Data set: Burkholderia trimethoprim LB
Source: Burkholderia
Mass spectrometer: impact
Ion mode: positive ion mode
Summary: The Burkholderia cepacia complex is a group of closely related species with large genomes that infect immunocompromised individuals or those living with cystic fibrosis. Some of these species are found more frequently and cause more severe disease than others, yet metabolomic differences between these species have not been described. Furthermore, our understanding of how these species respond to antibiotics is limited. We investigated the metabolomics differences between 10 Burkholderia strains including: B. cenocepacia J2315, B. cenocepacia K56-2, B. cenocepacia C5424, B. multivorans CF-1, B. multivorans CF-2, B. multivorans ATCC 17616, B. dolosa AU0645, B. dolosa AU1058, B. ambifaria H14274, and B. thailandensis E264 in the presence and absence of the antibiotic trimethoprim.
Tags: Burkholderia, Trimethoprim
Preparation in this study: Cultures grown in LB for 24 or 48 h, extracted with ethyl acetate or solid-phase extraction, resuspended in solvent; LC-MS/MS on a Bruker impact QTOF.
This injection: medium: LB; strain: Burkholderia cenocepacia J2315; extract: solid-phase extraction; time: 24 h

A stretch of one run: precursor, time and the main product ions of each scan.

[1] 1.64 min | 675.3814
mz,intensity
70.0653,40
147.0758,47
215.1378,23
233.1288,39
244.1286,206
245.1326,22
291.1447,999
292.1475,164
385.2433,39
504.2459,36

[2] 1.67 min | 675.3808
mz,intensity
70.0648,37
147.0764,47
215.1392,29
233.1279,39
244.1292,218
245.1332,28
291.1452,999
292.1481,160
385.2437,47
504.2427,39

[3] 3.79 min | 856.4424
mz,intensity
70.0653,39
155.0819,137
169.0970,22
185.1654,22
186.1239,149
213.1606,42
214.1190,70
229.1551,39
243.1343,34
244.1301,23
247.1292,66
256.1295,75
284.1245,999
285.1278,125
300.1557,55
301.1523,22
369.2134,284
370.2173,51
383.1943,30
397.2090,525
398.2123,103
399.2216,31
468.2827,57
496.2772,133
497.2799,32
643.3301,140
644.3329,43
854.4319,28
854.9332,21
856.4402,955

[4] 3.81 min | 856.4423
mz,intensity
70.0654,36
72.0809,20
86.0969,21
155.0820,134
185.1656,23
186.1239,167
213.1600,31
214.1190,68
229.1546,29
243.1349,30
247.1299,60
256.1295,74
284.1247,985
285.1284,128
300.1555,53
301.1548,30
369.2144,259
370.2172,44
383.1946,23
397.2087,520
398.2119,90
399.2211,23
468.2824,57
496.2770,133
497.2803,25
610.3233,22
643.3308,160
644.3350,50
856.4410,999

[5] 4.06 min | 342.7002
mz,intensity
70.0700,573
71.0735,31
72.0858,71
84.0500,36
84.0874,24
86.1026,999
87.0613,59
87.1059,50
102.0622,121
110.0792,95
116.0787,67
129.1116,25
133.0705,235
170.1294,23
183.1618,68
185.1779,35
197.1434,54
211.1591,37
213.1017,523
214.1070,45
214.1642,47
215.1546,468
216.1581,56
230.1297,514
231.1334,54
243.1511,522
244.1541,58
288.6994,74
340.2105,32

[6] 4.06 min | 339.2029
mz,intensity
70.0701,389
71.0731,22
72.0859,20
84.0866,27
86.1026,257
110.0793,365
111.0824,24
116.0788,999
117.0824,67
120.0892,58
122.0799,63
136.0722,23
138.0756,38
166.0728,123
167.1048,143
193.1228,24
195.1016,114
204.0914,20
211.1418,91
215.1535,21
221.1197,31
222.1034,64
233.1569,37
239.1308,304
240.1344,25
243.1522,27
261.1529,39
279.1659,29
302.1718,21
337.1945,27

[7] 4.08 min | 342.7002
mz,intensity
70.0702,640
71.0731,35
72.0858,92
84.0502,37
84.0869,38
86.1026,999
87.0614,66
87.1059,64
102.0625,105
110.0797,87
116.0785,76
120.0883,46
133.0705,198
183.1631,75
185.1768,38
197.1425,38
213.1020,511
214.1641,62
215.1544,549
216.1577,57
229.1703,41
230.1299,580
231.1337,79
243.1514,586
244.1544,88

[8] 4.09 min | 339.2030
mz,intensity
70.0700,504
86.1025,335
110.0789,415
116.0788,999
117.0825,63
120.0890,139
122.0805,73
136.0713,81
138.0764,50
166.0733,103
167.1040,131
183.1618,62
195.1015,135
211.1448,94
222.1038,61
239.1309,237
284.2154,48
337.1938,60

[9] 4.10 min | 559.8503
mz,intensity
70.0700,519
72.0860,64
84.0864,80
86.1024,404
101.0783,38
104.0603,37
110.0787,71
115.0945,47
116.0788,83
120.0894,106
129.1114,119
130.0590,63
131.1277,88
136.0856,57
147.0869,247
169.1449,68
183.1623,381
184.1649,52
185.1791,54
197.1432,66
211.1593,229
213.1396,47
217.1491,192
219.1493,42
226.1367,46
226.1717,189
227.1182,72
229.1708,167
242.1670,303
244.1468,999
245.1469,337
316.1514,121
316.2089,186
325.2486,53
359.2364,41
559.8435,110

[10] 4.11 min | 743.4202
mz,intensity
70.0694,839
84.0861,127
86.1019,383
110.0781,254
112.0942,333
115.0939,158
120.0884,280
127.0952,172
129.1103,412
147.0863,217
155.0913,598
157.1184,255
169.1177,544
183.1611,763
187.1200,129
197.1158,627
211.1574,525
212.1174,180
214.1439,188
217.1472,480
226.1335,143
229.1703,272
230.1281,474
243.1485,253
244.1450,999
245.1440,731
251.1659,196
286.1945,908
302.1696,363
337.2448,306
365.2409,221
413.2542,412
726.4383,354
741.4416,985

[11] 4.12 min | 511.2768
mz,intensity
70.0695,410
72.0852,126
84.0872,48
86.1016,155
110.0782,319
115.0937,52
116.0781,202
120.0883,60
129.1113,63
136.0841,97
143.1271,277
156.0865,79
171.1238,220
183.1608,117
197.1409,67
198.1377,57
200.1515,62
211.1582,96
215.1532,71
226.1328,293
229.1687,103
233.1434,281
234.1438,55
235.1340,89
242.1657,52
245.1454,63
251.1673,47
253.1447,100
261.1392,88
267.1270,375
268.1310,49
339.2246,111
396.7775,58
426.2505,999
426.7520,461
427.2534,153

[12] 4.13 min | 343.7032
mz,intensity
70.0682,999
71.0717,44
86.1003,21
112.0920,186
113.0762,29
115.0918,27
120.0864,65
127.0924,99
140.0882,29
142.1036,64
154.1046,38
155.0884,91
156.1014,53
157.1152,51
169.1159,204
183.1578,25
186.1434,130
197.1126,99
214.1397,288
215.1426,31
216.1434,25
217.1432,47
229.1647,773
230.1683,86
278.1685,72
311.1968,39

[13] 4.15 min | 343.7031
mz,intensity
70.0670,999
71.0704,51
112.0900,215
113.0741,29
115.0899,27
120.0843,74
127.0902,95
140.0857,31
142.1013,55
154.1016,38
155.0858,95
156.0987,59
157.1127,52
169.1130,223
183.1543,22
186.1401,135
197.1088,100
214.1358,326
215.1390,31
216.1391,22
217.1396,51
229.1608,782
230.1642,97
278.1634,80
311.1914,46

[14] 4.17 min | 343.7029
mz,intensity
70.0657,999
71.0690,49
112.0881,222
113.0719,29
115.0880,25
120.0819,72
127.0879,105
140.0833,32
142.0988,64
154.0990,42
155.0831,102
156.0962,50
157.1099,53
169.1101,236
170.1122,21
183.1510,22
186.1367,144
197.1052,113
214.1320,337
215.1350,35
216.1351,23
217.1358,58
229.1567,797
230.1599,100
278.1581,87
311.1859,47

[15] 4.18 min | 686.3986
mz,intensity
70.0656,52
112.0879,56
127.0876,11
140.0831,11
154.0988,10
155.0829,43
157.1097,48
169.1098,83
186.1360,11
197.1050,109
198.1082,11
214.1318,24
217.1354,26
229.1564,197
230.1159,11
230.1599,23
243.1364,11
245.1309,17
274.1579,10
294.1584,14
302.1527,15
371.2104,14
376.2263,12
413.2330,99
414.2352,25
430.2596,37
431.2626,10
441.2281,35
458.2548,14
556.2929,44
557.2957,14
573.3194,92
574.3223,31
669.3779,67
670.3813,28
686.4042,999

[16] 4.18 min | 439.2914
mz,intensity
70.0656,663
71.0691,27
86.0971,227
98.0609,48
104.0537,25
116.0719,147
126.0565,34
129.1045,21
183.1508,509
184.1545,45
211.1462,301
212.1494,28
229.1567,999
230.1603,108
324.2312,187
325.2342,31
326.2104,80
439.2956,791

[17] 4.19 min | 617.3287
mz,intensity
70.0658,367
86.0977,101
110.0723,39
115.0877,20
116.0718,33
120.0819,135
127.0879,391
128.0912,27
129.1039,24
155.0832,547
156.0857,45
183.1511,811
184.1547,94
211.1465,270
212.1491,29
215.1417,20
217.1352,109
219.1358,85
223.1485,25
229.1579,52
244.1311,43
245.1321,58
256.1460,19
274.1584,30
284.1423,159
285.1437,39
302.1534,53
316.1901,425
317.1935,77
341.1855,33
343.7067,19
371.2098,22
399.2083,28
463.2603,29
512.2916,50
617.3339,999

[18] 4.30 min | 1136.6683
mz,intensity
226.1191,26
230.1139,15
339.2037,37
340.2065,8
440.2517,7
453.2834,15
455.2880,8
468.2454,80
469.2486,20
538.3715,6
553.3347,9
566.3664,21
567.3157,9
567.3661,7
581.3293,82
582.3328,24
583.3405,8
652.4030,8
680.3997,111
681.4017,37
682.4030,7
695.4091,23
696.4121,9
780.4976,9
808.4940,48
809.4968,20
879.5649,17
880.5699,8
907.5602,160
908.5628,76
909.5031,26
909.5646,15
910.5083,11
1119.6403,10
1120.6390,8
1136.6665,999

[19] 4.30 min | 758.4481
mz,intensity
70.0653,102
129.1020,42
133.0611,28
212.1034,40
213.0882,56
217.1333,50
226.1190,109
227.1027,68
228.1709,23
229.1551,62
230.1138,999
231.1168,117
245.1141,184
246.1225,22
268.1670,27
329.1828,31
339.2029,71
344.1826,236
345.1853,42
376.2244,29
413.2184,36
440.2513,28
468.2461,104
469.2471,26
489.2366,25
568.8371,699
569.3384,455
569.8401,166
570.3421,44
581.3304,59
582.3320,24
588.3038,26
680.3983,50
755.3943,34
756.4048,40

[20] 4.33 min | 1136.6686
mz,intensity
226.1187,29
230.1139,15
339.2032,39
356.2246,7
422.2754,7
440.2505,7
453.2834,12
455.2878,8
468.2461,74
469.2485,15
538.3718,7
553.3350,6
566.3657,19
567.3160,9
567.3707,7
581.3310,75
582.3337,24
652.4020,7
680.3989,104
681.4012,34
682.4069,7
695.4086,17
696.4132,8
780.4989,10
808.4932,47
809.4960,18
879.5682,19
880.5696,8
907.5601,149
908.5641,68
909.5051,23
909.5648,17
910.5058,8
1119.6383,9
1120.6455,6
1136.6667,999

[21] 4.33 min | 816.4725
mz,intensity
70.0652,88
183.1499,148
211.1437,42
226.1195,61
229.1557,93
230.1143,159
238.1186,28
244.1311,31
251.1501,33
263.1399,24
266.1145,288
267.1155,50
328.2235,54
339.2047,41
351.2033,752
352.2066,156
357.2138,49
376.1710,34
379.1991,316
380.2011,68
407.1940,76
428.2162,27
440.2516,32
450.2712,28
468.2457,40
478.2675,62
491.2336,179
492.2389,41
496.2771,999
497.2809,242
498.2830,39
527.2820,110
568.8396,29
581.3336,35
680.3969,41

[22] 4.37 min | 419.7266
mz,intensity
70.0653,468
71.0685,26
86.0966,32
120.0812,42
127.0874,55
133.0615,45
155.0823,266
183.1501,131
213.0879,95
217.1346,164
218.1382,23
230.1144,999
231.1174,86
240.1716,37
245.1297,99
252.1359,52
337.2246,82
365.2193,144
366.2220,27
399.2047,30

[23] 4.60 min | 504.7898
mz,intensity
70.0650,267
72.0806,44
86.0965,43
101.0711,49
110.0717,22
115.0866,36
133.0611,41
169.1341,37
197.1293,54
198.1257,44
213.0870,90
226.1188,170
229.1558,36
230.1140,999
231.1169,117
243.1344,22
325.1887,40
329.1826,23
339.2033,65
438.2726,22
468.2462,48
504.7888,39

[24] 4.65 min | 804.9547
mz,intensity
70.0651,33
120.0813,31
127.0865,34
155.0813,146
200.1394,20
228.1336,24
229.1546,999
230.1576,117
274.1549,27
284.1393,27
302.1496,93
308.1971,49
376.2234,65
399.2020,28
409.2456,30
527.2843,21
530.2968,970
531.3000,299
532.3032,49
638.3508,40

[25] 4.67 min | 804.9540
mz,intensity
70.0650,40
120.0808,30
127.0865,42
155.0815,146
200.1396,21
215.1394,20
228.1342,25
229.1547,999
230.1578,125
274.1551,28
302.1500,92
308.1969,56
376.2234,76
399.2028,28
409.2449,29
530.2976,951
531.3004,309
532.3041,51
638.3514,36

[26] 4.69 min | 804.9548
mz,intensity
70.0650,34
120.0808,22
127.0873,34
155.0816,147
200.1397,22
215.1395,21
228.1345,25
229.1549,972
230.1586,121
274.1555,26
284.1396,23
302.1504,100
308.1978,45
376.2242,66
399.2036,34
409.2447,32
530.2972,999
531.3011,309
532.3044,58
638.3513,43

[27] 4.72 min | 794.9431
mz,intensity
70.0650,29
120.0810,23
127.0867,44
155.0816,142
229.1548,999
230.1579,124
274.1557,23
302.1503,88
376.2227,63
399.2032,28
530.2973,631
531.3006,201
532.3030,37

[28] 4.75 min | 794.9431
mz,intensity
70.0650,25
120.0809,26
127.0869,38
155.0815,129
229.1548,999
230.1582,130
274.1555,23
302.1507,86
376.2242,61
399.2039,25
530.2972,660
531.3005,211
532.3028,34

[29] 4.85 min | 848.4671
mz,intensity
70.0656,26
127.0877,30
155.0819,107
201.1391,23
229.1554,999
230.1145,80
230.1589,122
233.1287,59
245.1311,26
257.1294,103
261.1244,160
262.1281,31
274.1580,21
302.1514,86
349.2255,23
358.2123,24
376.1872,205
376.2229,78
377.1915,48
377.2211,53
399.2030,26
411.2061,32
440.2491,25
530.2985,703
531.3019,206
532.3044,41
593.3443,41
621.3414,92
636.3400,140
637.3459,47

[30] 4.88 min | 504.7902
mz,intensity
70.0654,238
72.0809,42
86.0970,37
101.0716,52
115.0877,24
133.0612,49
169.1344,28
197.1295,38
198.1253,36
213.0880,86
226.1197,167
227.1223,22
229.1558,41
230.1145,999
231.1177,107
243.1378,22
325.1894,40
329.1839,25
339.2047,62
438.2733,20
468.2478,50
504.7906,42

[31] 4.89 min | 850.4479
mz,intensity
70.0653,59
132.0816,135
155.0824,69
167.0822,40
183.1505,71
201.1398,449
202.1431,58
211.1450,26
226.1206,37
229.1349,399
229.1552,308
230.1150,370
231.1176,38
233.1309,32
244.1310,38
251.1516,27
257.1297,837
258.1328,123
261.1256,32
264.1363,60
349.2254,142
354.1816,31
376.1875,27
377.2201,52
411.2046,263
412.2078,53
496.2934,32
508.2578,31
530.3000,171
531.3031,58
593.3472,82
594.3502,39
621.3420,58
636.3414,31
689.4355,28
850.4473,999

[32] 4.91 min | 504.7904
mz,intensity
70.0652,220
72.0808,39
86.0968,31
101.0714,47
115.0872,25
133.0616,39
169.1343,29
197.1293,43
198.1249,34
213.0882,88
226.1199,151
230.1145,999
231.1177,99
325.1884,40
329.1841,30
339.2043,58
468.2484,53
504.7911,36

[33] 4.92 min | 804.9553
mz,intensity
70.0651,45
120.0813,31
127.0875,47
155.0822,137
228.1356,24
229.1557,999
230.1590,126
245.1205,35
302.1513,81
303.1545,23
308.1979,54
376.2248,69
399.2046,25
409.2465,29
427.2577,26
530.2996,864
531.3029,273
532.3066,37
638.3541,39

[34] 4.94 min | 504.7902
mz,intensity
70.0653,244
72.0809,47
86.0970,36
101.0716,49
115.0872,25
133.0615,44
169.1340,28
197.1298,45
198.1256,38
213.0884,86
226.1198,165
229.1563,28
230.1145,999
231.1174,108
243.1367,21
325.1891,42
329.1839,30
339.2050,65
438.2730,21
468.2474,46
504.7912,41

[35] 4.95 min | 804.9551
mz,intensity
70.0659,37
120.0810,27
127.0872,39
155.0824,140
215.1396,22
217.1340,20
228.1353,24
229.1559,999
230.1590,118
245.1156,43
274.1552,24
284.1417,23
302.1513,81
308.2001,40
376.2261,60
399.2035,26
409.2470,24
427.2571,32
527.2836,26
530.2997,773
531.3024,253
532.3051,46
638.3539,37

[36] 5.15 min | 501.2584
mz,intensity
70.0653,379
86.0968,26
116.0711,22
120.0815,55
127.0875,22
133.0616,54
136.0766,70
155.0825,126
183.1503,91
204.1395,24
213.0879,103
217.1352,50
230.1146,999
231.1178,97
233.1297,62
240.1715,28
245.1297,39
252.1360,39
261.1243,46
301.1926,20
337.2254,46
365.2196,20
501.2595,34

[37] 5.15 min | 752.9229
mz,intensity
70.0654,144
86.0969,41
101.0719,30
173.1290,44
211.1459,41
212.1032,34
215.1400,999
216.1440,107
226.1191,195
227.1232,30
229.1565,71
230.1150,65
308.1992,48
316.1880,128
331.1622,31
340.1635,326
341.1693,38
357.1900,38
391.2375,35
409.2458,54
425.2529,91
453.2486,189
454.2503,52
456.2833,44
537.3055,43
540.2778,34
545.2958,51
635.3534,47
638.3527,90
653.3640,657
654.3671,225
655.3680,38
744.4159,34
750.4053,50
751.3857,58
752.9240,447

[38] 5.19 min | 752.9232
mz,intensity
70.0653,125
101.0712,31
173.1291,55
198.1250,26
215.1399,999
216.1435,119
226.1196,189
230.1147,67
308.1988,48
312.1688,28
316.1878,139
331.1625,33
340.1631,348
341.1666,65
357.1908,50
391.2366,35
409.2462,57
425.2525,87
426.2409,49
453.2479,231
454.2509,59
522.2708,38
523.2610,30
537.3060,56
540.2808,50
545.2952,53
620.3444,40
635.3539,40
636.3453,30
638.3535,103
639.3571,32
653.3635,619
654.3668,214
655.3705,39
744.4133,31
752.9233,360

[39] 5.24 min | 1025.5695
mz,intensity
70.0651,26
120.0810,20
148.0608,21
199.1445,34
245.1144,88
342.1818,127
343.1848,25
355.1620,50
356.1473,28
358.2133,19
359.2098,22
373.1723,32
427.2713,44
455.2661,188
456.2689,51
472.2927,64
486.2713,63
554.3348,29
555.3310,67
556.3341,20
566.2989,19
583.3248,528
584.3278,170
585.3320,30
653.4033,51
654.4038,29
682.3938,71
683.3972,26
730.3782,19
781.4626,129
782.4655,57
810.4069,20
827.4322,498
828.4350,214
829.4374,51
1025.5696,999

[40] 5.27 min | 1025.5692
mz,intensity
70.0653,33
120.0814,33
148.0609,25
199.1448,44
245.1145,112
342.1823,158
343.1853,31
355.1620,61
356.1478,32
358.2138,25
359.2105,25
373.1731,35
427.2713,52
455.2664,229
456.2694,58
472.2928,78
486.2719,71
554.3353,34
555.3314,80
556.3345,24
566.3003,23
583.3255,605
584.3283,201
585.3322,37
653.4039,63
654.4048,37
682.3945,92
683.3978,34
730.3786,25
781.4633,169
782.4662,74
810.4072,27
827.4330,655
828.4361,291
829.4393,66
1025.5701,999
